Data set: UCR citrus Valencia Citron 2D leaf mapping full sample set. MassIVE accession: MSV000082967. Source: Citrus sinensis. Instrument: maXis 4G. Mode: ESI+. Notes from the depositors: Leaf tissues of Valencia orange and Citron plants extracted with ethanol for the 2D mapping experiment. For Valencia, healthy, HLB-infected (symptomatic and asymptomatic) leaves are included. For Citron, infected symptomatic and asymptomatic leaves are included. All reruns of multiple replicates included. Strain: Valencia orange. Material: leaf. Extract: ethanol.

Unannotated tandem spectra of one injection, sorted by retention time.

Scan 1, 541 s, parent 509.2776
peak_mz=81.067, int=87
peak_mz=95.087, int=173
peak_mz=117.082, int=90
peak_mz=123.112, int=98
peak_mz=202.880, int=79
peak_mz=223.114, int=79
peak_mz=279.223, int=151
peak_mz=280.258, int=140
peak_mz=303.185, int=90
peak_mz=305.212, int=90
peak_mz=316.293, int=98
peak_mz=360.042, int=102
peak_mz=361.266, int=102
peak_mz=444.026, int=87
peak_mz=453.208, int=83
peak_mz=493.040, int=83
peak_mz=507.273, int=999
peak_mz=509.272, int=920

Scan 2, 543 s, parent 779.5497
peak_mz=103.099, int=16
peak_mz=142.089, int=23
peak_mz=151.077, int=18
peak_mz=159.131, int=13
peak_mz=350.251, int=13
peak_mz=367.185, int=18
peak_mz=374.271, int=14
peak_mz=413.194, int=14
peak_mz=449.314, int=17
peak_mz=454.268, int=13
peak_mz=472.034, int=14
peak_mz=571.257, int=15
peak_mz=629.714, int=17
peak_mz=631.244, int=15
peak_mz=734.853, int=17
peak_mz=777.415, int=17
peak_mz=777.533, int=42
peak_mz=779.551, int=999

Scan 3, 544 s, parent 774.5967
peak_mz=101.095, int=430
peak_mz=115.075, int=444
peak_mz=175.134, int=583
peak_mz=233.170, int=305
peak_mz=234.178, int=416
peak_mz=297.032, int=389
peak_mz=306.259, int=305
peak_mz=360.027, int=305
peak_mz=375.097, int=375
peak_mz=395.200, int=361
peak_mz=401.247, int=333
peak_mz=411.217, int=264
peak_mz=492.175, int=291
peak_mz=645.123, int=541
peak_mz=714.360, int=305
peak_mz=726.109, int=389
peak_mz=771.515, int=375
peak_mz=774.594, int=999

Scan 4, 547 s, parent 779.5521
peak_mz=291.214, int=27
peak_mz=309.231, int=25
peak_mz=331.213, int=29
peak_mz=363.201, int=23
peak_mz=378.856, int=22
peak_mz=413.943, int=24
peak_mz=469.146, int=23
peak_mz=549.378, int=27
peak_mz=553.210, int=25
peak_mz=570.062, int=26
peak_mz=572.760, int=34
peak_mz=578.287, int=40
peak_mz=625.200, int=28
peak_mz=655.432, int=24
peak_mz=693.984, int=27
peak_mz=719.272, int=37
peak_mz=775.545, int=26
peak_mz=779.550, int=999

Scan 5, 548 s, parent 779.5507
peak_mz=195.102, int=23
peak_mz=224.130, int=38
peak_mz=285.254, int=28
peak_mz=297.062, int=34
peak_mz=313.281, int=42
peak_mz=412.740, int=30
peak_mz=427.263, int=31
peak_mz=531.254, int=20
peak_mz=589.210, int=23
peak_mz=638.376, int=28
peak_mz=679.117, int=21
peak_mz=693.979, int=23
peak_mz=702.668, int=30
peak_mz=719.431, int=27
peak_mz=775.592, int=25
peak_mz=776.525, int=45
peak_mz=777.493, int=20
peak_mz=779.549, int=999

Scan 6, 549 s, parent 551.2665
peak_mz=378.175, int=66
peak_mz=391.194, int=45
peak_mz=407.192, int=64
peak_mz=407.220, int=91
peak_mz=413.219, int=43
peak_mz=418.226, int=58
peak_mz=421.237, int=62
peak_mz=445.216, int=47
peak_mz=460.228, int=70
peak_mz=463.186, int=47
peak_mz=463.216, int=93
peak_mz=465.242, int=48
peak_mz=479.257, int=59
peak_mz=493.262, int=57
peak_mz=494.223, int=45
peak_mz=533.257, int=138
peak_mz=549.254, int=91
peak_mz=551.262, int=999

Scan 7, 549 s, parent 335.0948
peak_mz=74.932, int=41
peak_mz=124.966, int=63
peak_mz=167.010, int=32
peak_mz=253.943, int=43
peak_mz=277.824, int=32
peak_mz=293.125, int=57
peak_mz=293.197, int=61
peak_mz=294.208, int=29
peak_mz=335.099, int=999

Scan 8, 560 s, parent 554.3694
peak_mz=117.091, int=169
peak_mz=135.047, int=261
peak_mz=159.039, int=261
peak_mz=167.933, int=246
peak_mz=186.125, int=238
peak_mz=215.148, int=192
peak_mz=299.064, int=177
peak_mz=307.225, int=177
peak_mz=355.068, int=184
peak_mz=371.110, int=169
peak_mz=447.300, int=246
peak_mz=519.243, int=154
peak_mz=545.421, int=154
peak_mz=551.328, int=238
peak_mz=551.866, int=192
peak_mz=552.249, int=307
peak_mz=552.387, int=315
peak_mz=554.374, int=999

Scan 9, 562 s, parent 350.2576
peak_mz=110.102, int=56
peak_mz=112.028, int=79
peak_mz=130.986, int=43
peak_mz=223.043, int=43
peak_mz=231.139, int=117
peak_mz=244.976, int=56
peak_mz=283.010, int=59
peak_mz=285.045, int=40
peak_mz=295.120, int=65
peak_mz=295.190, int=95
peak_mz=299.069, int=79
peak_mz=313.203, int=52
peak_mz=313.268, int=70
peak_mz=313.294, int=92
peak_mz=314.279, int=72
peak_mz=331.228, int=77
peak_mz=332.213, int=56
peak_mz=350.256, int=999

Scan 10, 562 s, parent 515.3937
peak_mz=121.033, int=87
peak_mz=225.046, int=64
peak_mz=237.163, int=62
peak_mz=331.217, int=324
peak_mz=335.211, int=78
peak_mz=350.256, int=999
peak_mz=350.726, int=68
peak_mz=350.757, int=577
peak_mz=351.261, int=112
peak_mz=351.743, int=59
peak_mz=352.212, int=59
peak_mz=359.259, int=59
peak_mz=372.260, int=84
peak_mz=387.233, int=96
peak_mz=420.231, int=98
peak_mz=428.267, int=119
peak_mz=495.318, int=66
peak_mz=512.355, int=59

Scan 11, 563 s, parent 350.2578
peak_mz=139.072, int=62
peak_mz=225.036, int=133
peak_mz=230.907, int=151
peak_mz=231.142, int=71
peak_mz=241.243, int=98
peak_mz=251.125, int=129
peak_mz=273.187, int=62
peak_mz=280.257, int=80
peak_mz=285.052, int=107
peak_mz=302.195, int=71
peak_mz=303.226, int=62
peak_mz=313.196, int=53
peak_mz=313.274, int=191
peak_mz=314.263, int=102
peak_mz=331.201, int=182
peak_mz=332.221, int=84
peak_mz=335.212, int=53
peak_mz=350.256, int=999

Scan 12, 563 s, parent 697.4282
peak_mz=87.041, int=112
peak_mz=137.135, int=95
peak_mz=163.108, int=99
peak_mz=207.134, int=122
peak_mz=219.036, int=99
peak_mz=281.183, int=130
peak_mz=313.273, int=288
peak_mz=337.988, int=95
peak_mz=345.228, int=95
peak_mz=353.261, int=95
peak_mz=365.298, int=112
peak_mz=389.225, int=90
peak_mz=492.720, int=117
peak_mz=519.398, int=85
peak_mz=519.425, int=130
peak_mz=534.386, int=103
peak_mz=693.473, int=99
peak_mz=697.419, int=999

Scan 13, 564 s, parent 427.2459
peak_mz=167.103, int=106
peak_mz=177.977, int=97
peak_mz=245.188, int=111
peak_mz=281.052, int=130
peak_mz=313.206, int=97
peak_mz=314.281, int=74
peak_mz=315.116, int=88
peak_mz=316.135, int=92
peak_mz=324.889, int=185
peak_mz=337.836, int=74
peak_mz=338.131, int=116
peak_mz=341.196, int=130
peak_mz=402.987, int=69
peak_mz=415.031, int=79
peak_mz=427.246, int=999

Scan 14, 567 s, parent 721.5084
peak_mz=87.044, int=82
peak_mz=161.093, int=119
peak_mz=213.106, int=97
peak_mz=281.180, int=185
peak_mz=334.402, int=91
peak_mz=337.266, int=75
peak_mz=353.845, int=101
peak_mz=443.275, int=85
peak_mz=486.172, int=75
peak_mz=488.321, int=75
peak_mz=541.303, int=82
peak_mz=541.424, int=113
peak_mz=542.385, int=79
peak_mz=562.202, int=101
peak_mz=632.401, int=113
peak_mz=685.079, int=88
peak_mz=719.494, int=82
peak_mz=721.502, int=999

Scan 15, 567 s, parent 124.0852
peak_mz=95.085, int=146
peak_mz=124.087, int=999

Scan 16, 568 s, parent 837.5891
peak_mz=80.948, int=58
peak_mz=117.092, int=29
peak_mz=137.091, int=28
peak_mz=304.918, int=28
peak_mz=341.139, int=38
peak_mz=389.045, int=29
peak_mz=403.890, int=34
peak_mz=455.082, int=45
peak_mz=457.711, int=28
peak_mz=467.379, int=25
peak_mz=470.997, int=26
peak_mz=684.447, int=29
peak_mz=721.212, int=30
peak_mz=777.566, int=33
peak_mz=833.653, int=33
peak_mz=834.636, int=77
peak_mz=835.568, int=29
peak_mz=837.592, int=999

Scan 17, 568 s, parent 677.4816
peak_mz=175.136, int=18
peak_mz=194.991, int=15
peak_mz=247.195, int=16
peak_mz=301.086, int=19
peak_mz=443.263, int=22
peak_mz=474.416, int=17
peak_mz=548.178, int=15
peak_mz=603.700, int=23
peak_mz=611.062, int=26
peak_mz=612.677, int=24
peak_mz=636.186, int=17
peak_mz=636.791, int=22
peak_mz=653.116, int=18
peak_mz=654.290, int=36
peak_mz=658.440, int=21
peak_mz=673.519, int=16
peak_mz=674.914, int=21
peak_mz=677.481, int=999

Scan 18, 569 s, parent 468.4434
peak_mz=130.094, int=60
peak_mz=193.099, int=79
peak_mz=196.917, int=60
peak_mz=251.056, int=135
peak_mz=253.017, int=63
peak_mz=257.106, int=72
peak_mz=267.019, int=110
peak_mz=284.970, int=82
peak_mz=311.252, int=63
peak_mz=342.228, int=66
peak_mz=364.883, int=82
peak_mz=368.351, int=587
peak_mz=369.355, int=283
peak_mz=370.366, int=57
peak_mz=395.017, int=72
peak_mz=409.268, int=91
peak_mz=412.374, int=57
peak_mz=468.444, int=999

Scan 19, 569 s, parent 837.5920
peak_mz=80.944, int=37
peak_mz=123.083, int=45
peak_mz=135.119, int=31
peak_mz=218.901, int=34
peak_mz=351.169, int=45
peak_mz=385.265, int=30
peak_mz=451.958, int=31
peak_mz=505.317, int=41
peak_mz=541.171, int=34
peak_mz=570.756, int=31
peak_mz=576.168, int=27
peak_mz=595.227, int=26
peak_mz=756.032, int=31
peak_mz=815.901, int=26
peak_mz=824.787, int=33
peak_mz=834.998, int=24
peak_mz=835.667, int=34
peak_mz=837.589, int=999

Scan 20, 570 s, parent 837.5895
peak_mz=173.108, int=41
peak_mz=222.939, int=19
peak_mz=315.163, int=25
peak_mz=345.221, int=19
peak_mz=345.744, int=22
peak_mz=349.266, int=24
peak_mz=398.050, int=22
peak_mz=431.022, int=31
peak_mz=462.199, int=19
peak_mz=541.112, int=19
peak_mz=589.393, int=21
peak_mz=622.184, int=19
peak_mz=834.630, int=24
peak_mz=835.464, int=36
peak_mz=835.566, int=21
peak_mz=835.622, int=20
peak_mz=836.045, int=20
peak_mz=837.592, int=999

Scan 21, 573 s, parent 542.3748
peak_mz=99.075, int=340
peak_mz=115.075, int=420
peak_mz=116.078, int=329
peak_mz=171.107, int=272
peak_mz=215.125, int=250
peak_mz=222.143, int=272
peak_mz=229.194, int=307
peak_mz=233.170, int=318
peak_mz=274.188, int=295
peak_mz=312.287, int=295
peak_mz=323.154, int=522
peak_mz=327.200, int=261
peak_mz=412.154, int=272
peak_mz=460.107, int=307
peak_mz=499.504, int=363
peak_mz=507.499, int=329
peak_mz=523.416, int=999
peak_mz=524.425, int=783

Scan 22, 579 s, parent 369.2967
peak_mz=75.026, int=52
peak_mz=83.082, int=54
peak_mz=132.964, int=49
peak_mz=143.029, int=58
peak_mz=173.124, int=37
peak_mz=175.025, int=43
peak_mz=182.982, int=39
peak_mz=207.033, int=35
peak_mz=209.019, int=56
peak_mz=223.059, int=161
peak_mz=224.992, int=35
peak_mz=225.039, int=146
peak_mz=226.054, int=56
peak_mz=229.000, int=72
peak_mz=230.925, int=35
peak_mz=266.136, int=52
peak_mz=269.232, int=58
peak_mz=369.298, int=999

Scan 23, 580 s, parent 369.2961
peak_mz=95.085, int=28
peak_mz=169.039, int=30
peak_mz=192.003, int=25
peak_mz=207.024, int=43
peak_mz=209.014, int=93
peak_mz=223.061, int=89
peak_mz=225.043, int=222
peak_mz=226.043, int=104
peak_mz=227.018, int=21
peak_mz=227.038, int=24
peak_mz=248.934, int=40
peak_mz=265.133, int=43
peak_mz=277.109, int=28
peak_mz=279.152, int=35
peak_mz=299.059, int=29
peak_mz=301.992, int=24
peak_mz=344.217, int=37
peak_mz=369.298, int=999

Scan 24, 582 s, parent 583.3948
peak_mz=101.097, int=146
peak_mz=117.093, int=129
peak_mz=174.090, int=90
peak_mz=255.081, int=84
peak_mz=272.031, int=104
peak_mz=309.689, int=101
peak_mz=331.212, int=87
peak_mz=343.028, int=73
peak_mz=411.706, int=84
peak_mz=419.011, int=84
peak_mz=428.036, int=115
peak_mz=451.885, int=84
peak_mz=456.377, int=87
peak_mz=554.442, int=122
peak_mz=560.773, int=77
peak_mz=581.292, int=77
peak_mz=581.400, int=87
peak_mz=583.393, int=999

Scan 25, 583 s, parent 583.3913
peak_mz=175.130, int=50
peak_mz=213.111, int=53
peak_mz=230.110, int=71
peak_mz=262.025, int=73
peak_mz=271.137, int=55
peak_mz=273.166, int=58
peak_mz=331.204, int=48
peak_mz=344.107, int=53
peak_mz=345.131, int=43
peak_mz=348.810, int=78
peak_mz=357.071, int=45
peak_mz=364.793, int=43
peak_mz=561.356, int=53
peak_mz=563.010, int=43
peak_mz=563.365, int=53
peak_mz=580.624, int=55
peak_mz=581.169, int=68
peak_mz=583.391, int=999

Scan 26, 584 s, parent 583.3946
peak_mz=115.073, int=80
peak_mz=117.092, int=114
peak_mz=201.063, int=189
peak_mz=215.146, int=298
peak_mz=233.083, int=123
peak_mz=273.190, int=118
peak_mz=275.202, int=114
peak_mz=387.914, int=90
peak_mz=473.085, int=128
peak_mz=515.562, int=156
peak_mz=531.496, int=151
peak_mz=572.415, int=90
peak_mz=580.487, int=85
peak_mz=580.889, int=104
peak_mz=581.192, int=109
peak_mz=581.380, int=327
peak_mz=581.852, int=114
peak_mz=583.390, int=999

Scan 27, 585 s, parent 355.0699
peak_mz=75.022, int=124
peak_mz=91.056, int=341
peak_mz=99.062, int=129
peak_mz=111.044, int=129
peak_mz=131.089, int=134
peak_mz=205.079, int=180
peak_mz=207.121, int=143
peak_mz=267.001, int=336
peak_mz=276.933, int=129
peak_mz=285.007, int=382
peak_mz=286.012, int=207
peak_mz=287.009, int=180
peak_mz=295.286, int=203
peak_mz=299.267, int=157
peak_mz=330.208, int=157
peak_mz=331.303, int=230
peak_mz=351.261, int=129
peak_mz=355.070, int=999

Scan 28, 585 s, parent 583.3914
peak_mz=75.042, int=152
peak_mz=115.072, int=238
peak_mz=117.089, int=655
peak_mz=186.117, int=192
peak_mz=239.237, int=152
peak_mz=239.953, int=159
peak_mz=273.180, int=179
peak_mz=331.214, int=218
peak_mz=429.013, int=159
peak_mz=456.378, int=284
peak_mz=486.235, int=179
peak_mz=539.457, int=165
peak_mz=567.251, int=165
peak_mz=578.325, int=185
peak_mz=580.064, int=232
peak_mz=580.625, int=146
peak_mz=581.384, int=615
peak_mz=583.398, int=999

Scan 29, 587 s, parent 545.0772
peak_mz=125.094, int=77
peak_mz=192.107, int=110
peak_mz=203.014, int=93
peak_mz=211.063, int=81
peak_mz=236.855, int=89
peak_mz=238.016, int=85
peak_mz=258.905, int=77
peak_mz=318.085, int=77
peak_mz=349.034, int=89
peak_mz=368.175, int=126
peak_mz=411.096, int=81
peak_mz=417.854, int=85
peak_mz=417.944, int=102
peak_mz=434.172, int=102
peak_mz=489.252, int=102
peak_mz=493.270, int=93
peak_mz=508.094, int=77
peak_mz=545.081, int=999

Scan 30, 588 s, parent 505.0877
peak_mz=91.057, int=210
peak_mz=149.043, int=294
peak_mz=167.053, int=388
peak_mz=344.985, int=205
peak_mz=345.977, int=163
peak_mz=384.952, int=318
peak_mz=400.986, int=523
peak_mz=401.980, int=373
peak_mz=402.967, int=355
peak_mz=403.994, int=191
peak_mz=404.963, int=266
peak_mz=418.989, int=854
peak_mz=419.998, int=821
peak_mz=420.986, int=159
peak_mz=421.009, int=243
peak_mz=489.048, int=999
peak_mz=490.059, int=649
peak_mz=491.067, int=168
